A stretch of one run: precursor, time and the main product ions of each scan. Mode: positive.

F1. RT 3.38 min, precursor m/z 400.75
strong (>30%): 166.072
medium (5-30%): 114.054 166.063 169.045 169.050 266.055 327.075 327.080 383.161 389.175

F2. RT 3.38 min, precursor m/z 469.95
strong (>30%): 359.143 465.202
medium (5-30%): 164.922 198.074 360.155 441.800 441.814 463.185 466.205 467.185

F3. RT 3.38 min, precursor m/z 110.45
strong (>30%): 58.064
medium (5-30%): 59.072
weak (<5%): 55.052 55.054 65.036 77.035 77.039 92.047 93.041 93.044

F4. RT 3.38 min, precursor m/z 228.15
strong (>30%): 55.054 77.036 79.053 91.053 93.069 111.046 119.050 130.063 155.068 160.076

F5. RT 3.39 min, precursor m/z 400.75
strong (>30%): 166.070 166.077
medium (5-30%): 114.054 164.922 169.047 327.072 327.085 378.176 379.143 385.140

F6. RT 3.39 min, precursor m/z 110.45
strong (>30%): 58.064
medium (5-30%): 59.072 65.039
weak (<5%): 53.037 55.053 66.033 77.035 77.039 93.042 93.045

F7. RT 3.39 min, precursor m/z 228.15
strong (>30%): 55.053 58.063 58.065 77.036 77.040 79.051 91.052 91.054 93.068 121.064

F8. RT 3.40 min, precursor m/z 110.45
strong (>30%): 58.064
medium (5-30%): 59.071 65.036
weak (<5%): 53.037 55.052 70.062 77.037 91.052 93.042 93.044

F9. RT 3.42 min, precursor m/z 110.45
strong (>30%): 58.064
medium (5-30%): 59.071
weak (<5%): 51.021 55.053 60.985 65.036 77.037 86.092 93.041 93.045

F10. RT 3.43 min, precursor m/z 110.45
strong (>30%): 58.064
medium (5-30%): 59.072 65.036
weak (<5%): 55.054 65.039 66.033 77.036 77.039 91.052 93.042

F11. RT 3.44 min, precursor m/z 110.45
strong (>30%): 58.064
medium (5-30%): 59.072 65.036
weak (<5%): 55.052 77.036 77.039 86.061 91.052 93.041 93.044

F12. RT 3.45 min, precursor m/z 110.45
strong (>30%): 58.064
medium (5-30%): 59.072 65.038 86.057 91.053
weak (<5%): 55.053 77.036 77.039 85.073 93.042

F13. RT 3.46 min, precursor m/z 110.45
strong (>30%): 58.064
medium (5-30%): 59.071 65.036 65.039 86.057 91.053
weak (<5%): 77.036 77.039 85.074 93.044

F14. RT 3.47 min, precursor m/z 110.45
strong (>30%): 58.064 91.053
medium (5-30%): 59.072 65.038 85.073 85.076 86.059
weak (<5%): 77.037 77.040 93.042

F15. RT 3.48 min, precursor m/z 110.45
strong (>30%): 58.064 91.053
medium (5-30%): 59.072 65.038 85.074 86.060
weak (<5%): 55.054 77.036 92.056 93.041

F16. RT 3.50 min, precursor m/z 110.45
strong (>30%): 58.064 91.053
medium (5-30%): 59.071 65.038 85.074 86.057 86.060
weak (<5%): 51.021 77.036 93.042

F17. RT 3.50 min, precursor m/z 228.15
strong (>30%): 55.052 77.035 77.039 91.052 93.068 107.045 111.041 121.027 155.070 165.053

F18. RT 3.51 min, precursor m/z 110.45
strong (>30%): 58.064 91.053
medium (5-30%): 59.071 65.038 85.074 86.060
weak (<5%): 70.064 77.037 92.056 93.045

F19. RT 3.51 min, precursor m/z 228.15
strong (>30%): 55.053 77.039 79.053 91.052 93.065 93.068 107.045 107.050 111.043 121.028

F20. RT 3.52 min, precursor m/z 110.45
strong (>30%): 58.064
medium (5-30%): 59.072 65.038 86.059 91.053
weak (<5%): 59.067 77.035 85.072 85.074 93.044

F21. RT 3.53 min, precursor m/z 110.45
strong (>30%): 58.064
medium (5-30%): 59.071 65.035 65.038 86.059 91.053
weak (<5%): 77.037 85.074 93.044 93.045

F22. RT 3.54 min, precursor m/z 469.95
strong (>30%): 334.186
medium (5-30%): 164.918 335.188 441.800 451.182 465.187 465.206 467.167 467.194 468.184

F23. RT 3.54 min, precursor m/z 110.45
strong (>30%): 58.064
medium (5-30%): 59.072 65.036 65.039 86.057 91.053
weak (<5%): 55.054 70.065 77.039 93.041

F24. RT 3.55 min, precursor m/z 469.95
strong (>30%): 334.184 467.182
medium (5-30%): 335.185 395.152 438.163 441.806 463.167 465.194 465.212 468.181

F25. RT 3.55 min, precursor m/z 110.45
strong (>30%): 58.064
medium (5-30%): 59.071 65.035 65.038 91.054
weak (<5%): 77.037 77.040 86.057 86.061 93.045

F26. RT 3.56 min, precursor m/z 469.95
strong (>30%): 334.183 334.188 467.188
medium (5-30%): 335.182 335.187 335.193 465.211 467.172 467.178 467.197

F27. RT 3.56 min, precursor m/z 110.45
strong (>30%): 58.064
medium (5-30%): 59.071 65.036 65.039 91.053
weak (<5%): 59.076 66.034 77.036 86.056 86.060

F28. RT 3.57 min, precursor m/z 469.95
strong (>30%): 334.188 467.191
medium (5-30%): 149.020 334.173 335.190 465.190 465.208 467.175 467.185 467.197

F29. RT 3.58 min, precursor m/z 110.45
strong (>30%): 58.064
medium (5-30%): 59.072 65.036 91.053
weak (<5%): 77.037 77.040 86.059 86.061 91.050 93.044

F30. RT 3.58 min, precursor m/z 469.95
strong (>30%): 334.183
medium (5-30%): 335.193 441.174 441.803 463.179 465.202 467.176 467.191 467.212 468.199

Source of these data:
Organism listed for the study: Water
Study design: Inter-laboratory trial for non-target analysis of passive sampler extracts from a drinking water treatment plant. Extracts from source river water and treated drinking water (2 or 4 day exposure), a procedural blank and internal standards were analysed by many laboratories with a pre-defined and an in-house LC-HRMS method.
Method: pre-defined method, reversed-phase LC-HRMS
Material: river water passive sampler extract
Tags: Network
